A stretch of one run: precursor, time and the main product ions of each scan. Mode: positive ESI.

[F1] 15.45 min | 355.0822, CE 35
strong (>30%): 225.037 226.055
medium (5-30%): 177.146 178.136 207.917 208.961 279.079 280.068

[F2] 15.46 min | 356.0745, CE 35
strong (>30%): 227.041
medium (5-30%): 209.938 225.054 226.067 281.069
weak (<5%): 130.098 177.058 179.118 208.960

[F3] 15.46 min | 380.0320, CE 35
strong (>30%): 311.937

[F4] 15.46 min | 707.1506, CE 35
strong (>30%): 353.987
medium (5-30%): 225.020
weak (<5%): 242.980 407.792

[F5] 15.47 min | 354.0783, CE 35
strong (>30%): 225.094
medium (5-30%): 177.004 207.979 279.108
weak (<5%): 130.151

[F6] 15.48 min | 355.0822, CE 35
strong (>30%): 225.083 226.054
medium (5-30%): 177.002 207.939 208.991 279.081 280.110
weak (<5%): 130.141 178.018

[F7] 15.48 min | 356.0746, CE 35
strong (>30%): 225.055 226.084 227.039
medium (5-30%): 177.067 209.065 209.933 280.073 281.022
weak (<5%): 130.125 179.012 208.045

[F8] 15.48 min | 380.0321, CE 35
strong (>30%): 311.960
medium (5-30%): 311.227
weak (<5%): 310.159

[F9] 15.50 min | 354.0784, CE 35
strong (>30%): 225.024
medium (5-30%): 177.101 207.924 279.059
weak (<5%): 130.149

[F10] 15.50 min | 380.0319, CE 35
strong (>30%): 311.950

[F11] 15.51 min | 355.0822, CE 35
strong (>30%): 225.007 226.017
medium (5-30%): 177.091 207.960 209.035 278.974 280.115
weak (<5%): 129.996 178.124

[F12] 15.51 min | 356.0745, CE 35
strong (>30%): 225.036 226.003 227.013
medium (5-30%): 177.074 209.987 280.032 281.076
weak (<5%): 130.136 179.052 207.997 209.012 338.141

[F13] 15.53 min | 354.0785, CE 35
strong (>30%): 225.007
medium (5-30%): 177.094 207.910 278.997
weak (<5%): 130.162

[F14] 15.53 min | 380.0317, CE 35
strong (>30%): 311.962
medium (5-30%): 311.242

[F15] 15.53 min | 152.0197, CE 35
strong (>30%): 88.096 140.087
medium (5-30%): 110.087 111.062 124.043 134.038 136.094 142.919
weak (<5%): 132.178

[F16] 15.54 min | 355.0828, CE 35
strong (>30%): 225.012 226.016
medium (5-30%): 177.061 178.059 207.993 209.059 267.012 280.092 337.012
weak (<5%): 130.063 279.015

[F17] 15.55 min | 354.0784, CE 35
strong (>30%): 225.043
medium (5-30%): 177.122 207.920 279.061
weak (<5%): 130.139

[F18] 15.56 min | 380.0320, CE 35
strong (>30%): 311.903

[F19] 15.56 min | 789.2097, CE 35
strong (>30%): 303.185 465.032 627.086
medium (5-30%): 369.107 447.128 659.046 699.204 760.190 766.462 771.197
weak (<5%): 423.305 458.943 505.224 519.129 573.497 584.421 595.585 608.221 774.083

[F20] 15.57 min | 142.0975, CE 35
strong (>30%): 98.022
medium (5-30%): 114.058

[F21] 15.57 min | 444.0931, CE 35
strong (>30%): 251.043 315.013 380.047
medium (5-30%): 369.038 426.027
weak (<5%): 211.087

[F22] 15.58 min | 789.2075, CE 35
strong (>30%): 303.265 465.104 626.876
medium (5-30%): 344.952 489.205 654.894 668.009 724.337 771.070
weak (<5%): 247.021 369.152 425.316 447.081 591.222 669.353 723.241 737.146 742.781 770.444

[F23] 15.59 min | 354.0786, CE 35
strong (>30%): 224.976
medium (5-30%): 177.084 207.979 279.104
weak (<5%): 130.146

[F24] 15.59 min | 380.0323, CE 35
strong (>30%): 311.877

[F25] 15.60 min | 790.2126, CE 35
strong (>30%): 303.142 304.236 465.109 466.100 627.888 771.242
medium (5-30%): 290.946 329.122 447.835 507.971 555.515 578.713 591.244 599.009 626.641 670.136 674.138 681.466 701.347 727.318 736.108
weak (<5%): 279.186

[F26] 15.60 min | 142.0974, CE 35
strong (>30%): 98.007
medium (5-30%): 114.015
weak (<5%): 121.457

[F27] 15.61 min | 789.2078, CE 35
strong (>30%): 303.191 465.007 626.987
medium (5-30%): 770.245
weak (<5%): 344.941 489.101 507.286

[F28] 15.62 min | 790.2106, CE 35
strong (>30%): 303.058 464.970 466.016 626.921 628.079 749.597
medium (5-30%): 304.224 317.165 385.261 439.951 447.085 466.668 475.978 546.179 551.463 553.968 573.090 600.946 610.365 739.421 766.640 772.237

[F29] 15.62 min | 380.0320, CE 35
strong (>30%): 311.916

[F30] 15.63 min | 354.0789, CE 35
strong (>30%): 225.036
medium (5-30%): 177.089 207.916 279.121
weak (<5%): 130.048

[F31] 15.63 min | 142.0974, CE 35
strong (>30%): 97.953
medium (5-30%): 114.085

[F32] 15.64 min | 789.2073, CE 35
strong (>30%): 303.084 465.049 627.042
medium (5-30%): 345.310 447.149 711.994 737.171 756.421 770.101
weak (<5%): 324.277 507.218 591.173 638.415 699.796 742.439 771.395

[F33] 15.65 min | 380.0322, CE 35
strong (>30%): 312.014
medium (5-30%): 311.294

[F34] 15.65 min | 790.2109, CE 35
strong (>30%): 303.154 465.142 627.039 696.427 727.553 771.660
medium (5-30%): 303.982 341.131 345.182 359.169 376.983 448.019 479.149 542.102 573.004 578.546 592.449 610.166 628.024 695.421 743.961 771.009

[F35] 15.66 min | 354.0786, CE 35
strong (>30%): 225.003
medium (5-30%): 177.149 208.044 278.988
weak (<5%): 130.041

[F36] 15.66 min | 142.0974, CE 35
strong (>30%): 97.998
medium (5-30%): 114.090

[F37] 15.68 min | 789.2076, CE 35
strong (>30%): 465.108 627.039 770.349
medium (5-30%): 303.066 611.884 637.334 638.000 727.263 769.748
weak (<5%): 507.197 650.948

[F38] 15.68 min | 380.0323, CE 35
strong (>30%): 311.912

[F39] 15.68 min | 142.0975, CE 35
strong (>30%): 98.015
medium (5-30%): 113.966

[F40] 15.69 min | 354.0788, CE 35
strong (>30%): 225.049
medium (5-30%): 177.147 207.994 279.040
weak (<5%): 130.145

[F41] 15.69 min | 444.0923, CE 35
strong (>30%): 251.188 314.996 380.087
medium (5-30%): 425.796
weak (<5%): 312.988 369.150

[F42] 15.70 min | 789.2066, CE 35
strong (>30%): 465.066 627.043 770.174
medium (5-30%): 303.167 771.245
weak (<5%): 612.448 772.449

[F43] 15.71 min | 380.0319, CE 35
strong (>30%): 311.890

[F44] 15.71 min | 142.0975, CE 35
strong (>30%): 97.981
medium (5-30%): 114.050

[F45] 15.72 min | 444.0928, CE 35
strong (>30%): 251.045 314.901 380.049
medium (5-30%): 368.985
weak (<5%): 426.255

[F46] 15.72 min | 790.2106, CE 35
strong (>30%): 627.136 628.086 771.152
medium (5-30%): 303.179 304.207 411.230 465.138 466.100 535.024 538.123 726.422 743.656 772.431 779.818
weak (<5%): 497.326 576.815 609.014 625.202 691.532 735.399

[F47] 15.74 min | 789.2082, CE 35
strong (>30%): 627.101
medium (5-30%): 303.129 465.106 612.040 770.225
weak (<5%): 609.083 638.448 771.229

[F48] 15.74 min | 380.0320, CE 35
strong (>30%): 311.957
medium (5-30%): 310.005 311.146

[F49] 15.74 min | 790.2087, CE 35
strong (>30%): 627.344 628.130 771.560
medium (5-30%): 303.276 304.137 464.832 465.792 610.228 699.639 704.129 752.416 769.250 772.428
weak (<5%): 429.828 452.059 588.900 598.499 621.272

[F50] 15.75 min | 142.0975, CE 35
strong (>30%): 97.978
medium (5-30%): 113.988

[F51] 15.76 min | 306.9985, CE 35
strong (>30%): 265.825
medium (5-30%): 130.111 261.140 289.079 298.742
weak (<5%): 283.772 298.137

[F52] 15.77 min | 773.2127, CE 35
strong (>30%): 611.023
medium (5-30%): 287.173 449.039

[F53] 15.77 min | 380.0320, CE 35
strong (>30%): 311.865

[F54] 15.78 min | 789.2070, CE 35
strong (>30%): 627.149
medium (5-30%): 303.121 386.982 465.198 770.186
weak (<5%): 429.128 688.509 715.890 724.995 748.982 771.674

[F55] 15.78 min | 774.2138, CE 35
strong (>30%): 449.195 611.022 612.080
medium (5-30%): 287.095 450.160
weak (<5%): 756.353

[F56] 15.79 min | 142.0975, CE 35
strong (>30%): 97.959
medium (5-30%): 114.046

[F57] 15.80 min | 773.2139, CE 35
strong (>30%): 611.106
medium (5-30%): 287.067 449.138

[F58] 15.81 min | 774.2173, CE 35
strong (>30%): 449.077 611.045 612.034
medium (5-30%): 287.155 450.044
weak (<5%): 288.162

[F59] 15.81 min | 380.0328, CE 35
strong (>30%): 311.932

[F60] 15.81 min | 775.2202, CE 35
strong (>30%): 612.202 613.102
medium (5-30%): 287.197 287.978 415.361 449.196 450.221 451.051 585.022 595.443 610.979 628.179 645.425 757.272
weak (<5%): 289.199 325.830 493.252 547.337 761.927

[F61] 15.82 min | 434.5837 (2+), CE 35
strong (>30%): 502.956 664.939
medium (5-30%): 145.111 287.118 332.958 353.355 379.077 413.896 449.062
weak (<5%): 663.175 705.909

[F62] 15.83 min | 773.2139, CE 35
strong (>30%): 611.000
medium (5-30%): 287.045 449.128

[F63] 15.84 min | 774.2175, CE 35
strong (>30%): 610.989 612.106
medium (5-30%): 287.257 288.111 449.141 450.267

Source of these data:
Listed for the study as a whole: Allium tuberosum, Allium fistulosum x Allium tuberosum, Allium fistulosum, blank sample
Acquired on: LTQ-FT (Thermo Fisher Scientific)
Run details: cultivar: Kinumidori; tissue: leaf; organism: Allium tuberosum
Study: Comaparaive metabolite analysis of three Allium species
